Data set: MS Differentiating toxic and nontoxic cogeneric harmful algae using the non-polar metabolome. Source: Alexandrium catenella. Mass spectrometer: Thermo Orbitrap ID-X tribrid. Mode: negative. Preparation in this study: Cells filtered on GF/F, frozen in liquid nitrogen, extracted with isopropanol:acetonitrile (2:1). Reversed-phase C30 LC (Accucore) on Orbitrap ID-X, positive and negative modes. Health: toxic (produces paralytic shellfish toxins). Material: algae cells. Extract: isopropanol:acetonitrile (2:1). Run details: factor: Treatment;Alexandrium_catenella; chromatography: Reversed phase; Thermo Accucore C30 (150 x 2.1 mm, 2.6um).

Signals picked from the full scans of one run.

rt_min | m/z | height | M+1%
2.82 | 299.099 | 2.0e5 | -
2.82 | 1000.674 | 2.0e5 | 79
2.82 | 457.402 | 1.4e5 | -
2.82 | 847.522 | 1.3e5 | -
2.82 | 508.438 | 9.7e4 | -
2.82 | 683.474 | 2.6e5 | -
2.82 | 715.418 | 2.1e5 | -
2.82 | 327.233 | 1.1e5 | -
2.83 | 744.527 | 2.6e5 | 64
2.83 | 904.580 | 2.5e5 | -
2.83 | 645.422 | 1.7e5 | -
2.83 | 1694.001 | 1.3e5 | -
2.83 | 805.525 | 1.1e5 | -
2.83 | 156.066 | 9.4e4 | -
2.84 | 1161.589 | 2.6e5 | 83
2.84 | 1269.769 | 1.4e5 | 76
2.85 | 1665.959 | 1.5e5 | -
2.86 | 957.545 | 3.1e5 | -
2.86 | 1726.037 | 2.8e5 | 66
2.86 | 634.472 | 1.9e5 | -
2.86 | 505.333 | 1.8e5 | -
2.86 | 582.642 | 1.3e5 | -
2.87 | 173.435 | 4.2e5 | -
2.87 | 594.550 | 2.1e5 | -
2.87 | 586.384 | 2.1e5 | -
2.87 | 805.444 | 1.9e5 | -
2.87 | 767.474 | 1.8e5 | -
2.87 | 641.417 | 1.8e5 | -
2.87 | 690.371 | 1.7e5 | -
2.87 | 598.406 | 1.4e5 | -
2.88 | 173.436 | 4.8e5 | -
2.88 | 1582.966 | 4.7e5 | 39
2.88 | 957.559 | 4.5e5 | 83
2.88 | 762.516 | 4.3e5 | 37
2.88 | 841.511 | 3.9e5 | -
2.88 | 459.327 | 3.2e5 | -
2.88 | 443.248 | 3.0e5 | -
2.88 | 830.470 | 2.3e5 | 71
2.88 | 723.436 | 2.0e5 | -
2.88 | 739.479 | 1.8e5 | -
2.88 | 727.454 | 1.2e5 | -
2.89 | 1015.564 | 4.1e5 | 74
2.89 | 761.488 | 2.4e5 | -
2.89 | 861.483 | 2.4e5 | 74
2.89 | 1850.167 | 1.4e5 | -
2.89 | 925.464 | 1.2e5 | -
2.90 | 580.339 | 4.6e5 | -
2.90 | 911.499 | 4.3e5 | 78
2.90 | 1117.542 | 3.8e5 | 79
2.90 | 1248.906 | 3.5e5 | 80
2.90 | 655.388 | 3.4e5 | -
2.90 | 804.455 | 3.2e5 | -
2.90 | 1225.960 | 2.2e5 | -
2.90 | 910.664 | 1.0e5 | -
2.91 | 1020.554 | 2.0e5 | -
2.91 | 462.359 | 1.9e5 | -
2.92 | 1720.019 | 4.1e5 | 113
2.92 | 637.386 | 3.9e5 | 32
2.92 | 813.537 | 3.0e5 | -
2.92 | 197.808 | 2.2e5 | -
2.92 | 803.197 | 1.9e5 | -
2.92 | 170.833 | 1.4e5 | -
2.92 | 1529.935 | 1.1e5 | -
2.93 | 950.600 | 4.5e5 | 62
2.93 | 811.489 | 2.9e5 | 41
2.93 | 868.514 | 2.9e5 | 35
2.93 | 927.533 | 2.7e5 | 58
2.93 | 906.595 | 2.5e5 | -
2.93 | 639.447 | 2.3e5 | 41
2.93 | 861.593 | 1.9e5 | -
2.93 | 924.642 | 1.8e5 | 62
2.93 | 763.479 | 1.8e5 | -
2.93 | 195.811 | 1.7e5 | -
2.93 | 817.433 | 1.5e5 | -
2.93 | 871.406 | 1.4e5 | -
2.93 | 1162.919 | 1.1e5 | -
2.93 | 678.495 | 9.9e4 | -
2.93 | 887.499 | 9.1e4 | -
2.94 | 299.099 | 2.3e5 | -
2.94 | 959.566 | 2.0e5 | 81
2.94 | 487.395 | 1.7e5 | 38
2.94 | 231.932 | 1.3e5 | -
2.94 | 383.014 | 8.8e4 | -
2.94 | 643.039 | 8.7e4 | -
2.94 | 825.415 | 8.6e4 | -
2.94 | 440.998 | 8.4e4 | -
2.94 | 657.412 | 8.2e4 | -
2.94 | 250.995 | 7.7e4 | -
2.94 | 527.353 | 3.1e5 | 24
2.94 | 829.439 | 2.2e5 | 56
2.94 | 999.536 | 1.6e5 | 61
2.94 | 878.591 | 1.5e5 | -
2.94 | 1099.568 | 1.3e5 | 71
2.94 | 897.504 | 1.3e5 | -
2.95 | 403.346 | 2.9e5 | -
2.95 | 772.491 | 2.6e5 | 55
2.95 | 965.632 | 1.1e5 | -
2.95 | 894.551 | 1.1e5 | -
2.95 | 794.486 | 1.0e5 | 55
2.95 | 241.011 | 9.2e4 | -
2.95 | 405.343 | 8.5e4 | -
2.96 | 465.432 | 3.1e5 | 39
2.96 | 764.532 | 2.9e5 | 46
2.96 | 781.752 | 2.8e5 | 45
2.96 | 850.568 | 2.7e5 | 63
2.96 | 159.975 | 1.8e5 | -
2.96 | 770.542 | 1.5e5 | -
2.96 | 712.501 | 1.4e5 | -
2.96 | 308.998 | 1.2e5 | -
2.96 | 323.013 | 1.2e5 | -
2.96 | 677.434 | 1.1e5 | -
2.96 | 437.023 | 9.3e4 | -
2.96 | 358.994 | 9.1e4 | -
2.96 | 423.007 | 8.7e4 | -
2.96 | 679.396 | 8.7e4 | -
2.96 | 337.029 | 8.5e4 | -
2.96 | 505.011 | 8.1e4 | -
2.97 | 853.579 | 3.1e5 | 49
2.97 | 1255.670 | 2.8e5 | 71
2.97 | 680.511 | 2.7e5 | 45
2.97 | 481.363 | 1.9e5 | -
2.97 | 611.500 | 1.7e5 | -
2.97 | 355.019 | 1.4e5 | -
2.97 | 667.396 | 1.2e5 | -
2.97 | 667.479 | 1.2e5 | -
2.97 | 1555.949 | 1.2e5 | -
2.97 | 276.992 | 1.0e5 | -
2.97 | 748.498 | 9.9e4 | -
2.97 | 827.496 | 9.9e4 | -
2.97 | 873.709 | 9.5e4 | -
2.97 | 351.008 | 9.5e4 | -
2.97 | 579.426 | 9.0e4 | -
2.97 | 473.005 | 8.6e4 | -
2.97 | 936.606 | 8.0e4 | -
2.97 | 332.998 | 7.8e4 | -
2.97 | 896.591 | 7.7e4 | -
2.98 | 664.479 | 4.1e5 | 37
2.98 | 867.494 | 2.8e5 | 54
2.98 | 769.465 | 1.3e5 | -
2.98 | 727.418 | 1.0e5 | -
2.98 | 212.911 | 9.7e4 | -
2.99 | 856.485 | 3.8e5 | 65
2.99 | 696.506 | 2.7e5 | 63
2.99 | 1588.988 | 1.9e5 | 65
2.99 | 926.600 | 1.4e5 | -
2.99 | 1701.982 | 1.2e5 | 134
3.00 | 618.458 | 3.5e5 | 38
3.00 | 828.518 | 2.3e5 | 58
3.00 | 173.435 | 2.0e5 | -
3.00 | 346.177 | 1.7e5 | -
3.00 | 846.460 | 1.6e5 | -
3.00 | 832.616 | 1.4e5 | -
3.00 | 865.492 | 1.3e5 | 59
3.00 | 535.474 | 1.2e5 | -
3.00 | 1587.985 | 1.1e5 | -
3.00 | 847.477 | 9.5e4 | -
3.00 | 612.504 | 9.3e4 | -
3.00 | 210.001 | 8.1e4 | -
3.01 | 793.490 | 2.8e5 | 68
3.01 | 1018.640 | 2.2e5 | 68
3.01 | 461.364 | 1.3e5 | -
3.01 | 1631.981 | 1.3e5 | 148
3.01 | 816.555 | 9.9e4 | -
3.01 | 796.558 | 9.5e4 | -
3.01 | 1068.531 | 8.9e4 | -
3.01 | 942.419 | 8.5e4 | -
3.01 | 793.478 | 7.9e4 | -
3.01 | 826.534 | 7.8e4 | -
3.02 | 940.513 | 3.6e5 | 49
3.02 | 789.495 | 3.6e5 | 47
3.02 | 695.510 | 2.3e5 | 47
3.02 | 1005.503 | 2.1e5 | 47
3.02 | 301.217 | 1.8e5 | -
3.02 | 644.474 | 1.4e5 | -
3.02 | 231.932 | 1.2e5 | -
3.02 | 1876.040 | 9.0e4 | -
3.02 | 1052.536 | 9.0e4 | -
3.02 | 826.569 | 8.8e4 | -
3.03 | 1771.113 | 4.1e5 | 86
3.03 | 689.463 | 3.8e5 | -
3.03 | 1675.974 | 2.4e5 | 115
3.03 | 941.517 | 2.1e5 | -
3.03 | 1877.040 | 1.9e5 | -
3.03 | 1869.134 | 1.8e5 | 119
3.03 | 851.495 | 1.6e5 | 56
3.03 | 218.989 | 8.9e4 | -
3.04 | 1051.256 | 3.0e5 | 36
3.04 | 1398.959 | 2.4e5 | 92
3.04 | 201.802 | 1.5e5 | -
3.04 | 861.593 | 1.1e5 | 59
3.05 | 966.587 | 1.8e5 | 53
3.05 | 1044.604 | 1.7e5 | 85
3.05 | 1312.910 | 1.1e5 | -
3.05 | 517.267 | 1.1e5 | -
3.05 | 569.022 | 9.5e4 | -
3.05 | 823.569 | 8.5e4 | -
3.05 | 463.023 | 7.7e4 | -
3.06 | 1669.071 | 3.0e5 | 113
3.06 | 805.439 | 2.8e5 | 54
3.06 | 1212.916 | 1.8e5 | -
3.06 | 1475.911 | 1.7e5 | -
3.06 | 1342.923 | 1.6e5 | 63
3.06 | 1477.918 | 9.3e4 | -
3.06 | 837.585 | 1.2e5 | -
3.06 | 1536.079 | 1.0e5 | 76
3.06 | 643.388 | 9.1e4 | -
3.06 | 651.026 | 8.6e4 | -
3.06 | 672.449 | 8.5e4 | -
3.07 | 802.548 | 3.4e5 | 30
3.07 | 842.564 | 1.9e5 | -
3.07 | 982.663 | 1.7e5 | 70
3.07 | 1062.925 | 1.5e5 | -
3.07 | 926.658 | 1.5e5 | -
3.07 | 764.436 | 1.3e5 | -
3.07 | 924.642 | 8.2e4 | -
3.08 | 816.481 | 4.9e5 | 54
3.08 | 814.530 | 1.6e5 | -
3.08 | 832.513 | 1.3e5 | -
3.08 | 771.444 | 1.3e5 | -
3.08 | 1569.038 | 1.1e5 | 97
3.08 | 192.989 | 1.1e5 | -
3.08 | 695.428 | 1.0e5 | -
3.08 | 502.355 | 9.3e4 | -
3.08 | 579.027 | 8.8e4 | -
3.08 | 785.485 | 8.0e4 | -
3.08 | 550.413 | 7.8e4 | -
3.09 | 648.484 | 4.0e5 | 45
3.09 | 632.489 | 1.9e5 | -
3.09 | 700.492 | 1.8e5 | -
3.09 | 291.008 | 1.5e5 | -
3.09 | 725.438 | 1.2e5 | -
3.09 | 367.241 | 1.1e5 | -
3.09 | 459.327 | 1.1e5 | -
3.09 | 753.471 | 1.1e5 | -
3.09 | 469.030 | 1.0e5 | -
3.09 | 401.005 | 9.2e4 | -
3.09 | 736.514 | 9.2e4 | -
3.09 | 663.401 | 9.0e4 | -
3.09 | 209.004 | 9.0e4 | -
3.09 | 715.454 | 8.8e4 | -
3.09 | 194.989 | 8.7e4 | -
3.09 | 537.465 | 8.7e4 | -
3.10 | 1543.056 | 4.4e5 | 97
3.10 | 283.265 | 4.2e5 | 20
3.10 | 704.495 | 4.0e5 | 41
3.10 | 1578.130 | 2.5e5 | 122
3.10 | 690.467 | 1.7e5 | -
3.10 | 308.998 | 1.7e5 | -
3.10 | 867.559 | 1.4e5 | 47
3.10 | 703.456 | 1.4e5 | -
3.10 | 847.532 | 1.3e5 | -
3.10 | 461.307 | 1.2e5 | -
3.10 | 305.023 | 9.9e4 | -
3.10 | 729.516 | 9.6e4 | -
3.10 | 631.040 | 8.2e4 | -
3.10 | 301.012 | 7.7e4 | -
3.11 | 674.429 | 1.7e5 | 38
3.11 | 708.542 | 1.2e5 | -
3.11 | 655.421 | 1.2e5 | -
3.11 | 882.564 | 1.0e5 | -
3.12 | 1708.173 | 3.2e5 | 128
3.12 | 760.454 | 2.4e5 | 50
3.12 | 669.452 | 1.4e5 | -
3.12 | 1400.975 | 1.4e5 | 90
3.12 | 1080.782 | 1.2e5 | -
3.12 | 241.011 | 1.2e5 | -
3.12 | 636.521 | 1.2e5 | -
3.12 | 565.011 | 8.6e4 | -
3.13 | 669.404 | 4.0e5 | 54
3.13 | 1253.774 | 3.5e5 | 89
3.13 | 944.572 | 2.7e5 | 52
3.13 | 226.995 | 1.2e5 | -
3.13 | 848.501 | 1.2e5 | -
3.13 | 973.512 | 1.1e5 | -
3.13 | 479.090 | 1.1e5 | -
3.13 | 213.015 | 1.0e5 | -
3.13 | 1437.053 | 9.1e4 | -
3.13 | 702.489 | 8.9e4 | -
3.13 | 351.008 | 8.5e4 | -
3.13 | 896.517 | 8.0e4 | -
3.13 | 867.508 | 7.7e4 | -
3.14 | 696.542 | 4.9e5 | 39
3.14 | 853.511 | 2.6e5 | 55
3.14 | 866.556 | 2.6e5 | -
3.14 | 788.486 | 2.3e5 | -
3.14 | 644.474 | 1.5e5 | -
3.14 | 776.486 | 1.3e5 | 66
3.14 | 847.497 | 1.2e5 | -
3.14 | 368.999 | 1.0e5 | -
3.14 | 941.505 | 8.8e4 | -
3.14 | 449.023 | 8.7e4 | -
3.14 | 408.992 | 8.0e4 | -
3.14 | 318.982 | 8.0e4 | -
3.14 | 685.443 | 7.9e4 | -
3.14 | 860.508 | 7.8e4 | 82
3.15 | 955.489 | 4.4e5 | 59
3.15 | 455.353 | 1.7e5 | -
3.15 | 836.515 | 1.4e5 | -
3.15 | 846.504 | 1.3e5 | -
3.15 | 541.370 | 1.2e5 | -
3.15 | 750.514 | 1.0e5 | -
3.15 | 830.497 | 9.6e4 | 62
3.15 | 601.029 | 8.4e4 | -
3.15 | 327.233 | 7.9e4 | -
3.15 | 538.376 | 7.8e4 | -
3.15 | 483.009 | 7.8e4 | -
3.15 | 663.448 | 7.7e4 | -
3.16 | 1055.595 | 4.2e5 | 62
3.16 | 776.553 | 2.1e5 | 59
3.16 | 933.498 | 1.8e5 | -
3.16 | 1609.996 | 1.6e5 | 107
3.16 | 664.516 | 8.1e4 | -
3.17 | 939.530 | 3.1e5 | 55
3.17 | 1559.981 | 2.0e5 | 122
3.17 | 881.470 | 1.7e5 | 60
3.17 | 861.548 | 1.7e5 | 65
3.17 | 1253.824 | 1.6e5 | -
3.17 | 741.471 | 1.1e5 | -
3.17 | 858.501 | 9.3e4 | -
3.17 | 580.214 | 8.8e4 | -
3.17 | 761.405 | 8.4e4 | -
3.17 | 598.432 | 8.3e4 | -
3.17 | 409.311 | 3.8e5 | 26
3.17 | 955.564 | 3.2e5 | 45
3.17 | 692.421 | 2.7e5 | -
3.17 | 879.503 | 2.1e5 | 56
3.17 | 299.099 | 2.0e5 | -
3.17 | 769.464 | 1.8e5 | 46
3.17 | 680.511 | 1.7e5 | 47
3.17 | 1413.694 | 1.6e5 | 76
3.17 | 1009.587 | 1.4e5 | 91
3.17 | 1595.054 | 1.3e5 | 112
3.17 | 345.104 | 1.2e5 | -
3.17 | 639.382 | 1.2e5 | -
3.17 | 1117.617 | 1.0e5 | -
3.17 | 159.975 | 9.4e4 | -
3.17 | 1577.959 | 9.2e4 | -
3.17 | 978.632 | 8.9e4 | 74
3.17 | 433.012 | 8.6e4 | -
3.17 | 451.002 | 8.2e4 | -
3.17 | 431.016 | 8.0e4 | -
3.17 | 728.459 | 7.8e4 | -
3.18 | 831.455 | 3.9e5 | 51
3.18 | 863.499 | 3.0e5 | 42
3.18 | 635.464 | 2.6e5 | 38
3.18 | 711.505 | 1.9e5 | 46
3.18 | 1527.943 | 1.4e5 | 85
3.18 | 985.518 | 1.2e5 | -
3.18 | 1030.569 | 1.1e5 | 65
3.18 | 673.468 | 1.0e5 | -
3.18 | 231.932 | 1.0e5 | -
3.18 | 1082.547 | 8.8e4 | 104
3.19 | 1143.633 | 3.9e5 | 56
3.19 | 666.495 | 2.7e5 | 33
3.19 | 807.482 | 1.7e5 | -
3.19 | 1535.982 | 1.4e5 | 72
3.19 | 485.433 | 1.1e5 | -
3.19 | 887.532 | 1.0e5 | 62
3.19 | 300.992 | 9.5e4 | -
3.19 | 413.005 | 7.9e4 | -
3.20 | 885.499 | 3.1e5 | 41
3.20 | 417.017 | 9.5e4 | -
3.20 | 858.574 | 8.4e4 | -
3.21 | 877.216 | 3.5e5 | 77
3.21 | 1635.065 | 3.1e5 | 106
3.21 | 574.451 | 2.4e5 | -
3.21 | 1689.109 | 1.6e5 | 125
3.21 | 242.987 | 7.8e4 | -
3.22 | 1065.271 | 2.3e5 | 50
3.22 | 685.443 | 8.9e4 | -
3.23 | 832.512 | 8.1e4 | -
3.24 | 459.327 | 4.5e5 | 39
3.24 | 906.567 | 4.1e5 | 77
3.24 | 788.486 | 1.7e5 | -
3.24 | 837.516 | 1.5e5 | 78
3.24 | 856.563 | 9.2e4 | 59
3.24 | 451.039 | 8.5e4 | -
3.25 | 505.333 | 2.1e5 | 44
3.25 | 1490.075 | 2.0e5 | 95
3.25 | 772.558 | 1.8e5 | 50
3.25 | 1803.162 | 1.2e5 | 81
3.25 | 565.520 | 9.2e4 | -
3.25 | 683.032 | 8.8e4 | -
3.25 | 857.560 | 8.3e4 | -
3.26 | 818.496 | 4.4e5 | 53
3.26 | 1704.134 | 8.3e4 | -
3.27 | 625.516 | 3.3e5 | 29
3.27 | 833.553 | 1.5e5 | -
3.27 | 756.532 | 1.0e5 | -
3.29 | 790.548 | 3.8e5 | 36
3.29 | 1390.044 | 2.7e5 | 91
3.29 | 756.542 | 2.3e5 | 73
3.29 | 757.534 | 1.2e5 | -
3.29 | 1416.041 | 8.7e4 | 59
3.29 | 772.491 | 8.3e4 | 76
3.30 | 1488.098 | 1.3e5 | 81
3.30 | 823.244 | 1.2e5 | -
3.30 | 809.963 | 1.1e5 | -
3.30 | 221.118 | 7.9e4 | -
3.31 | 1561.049 | 1.4e5 | 90
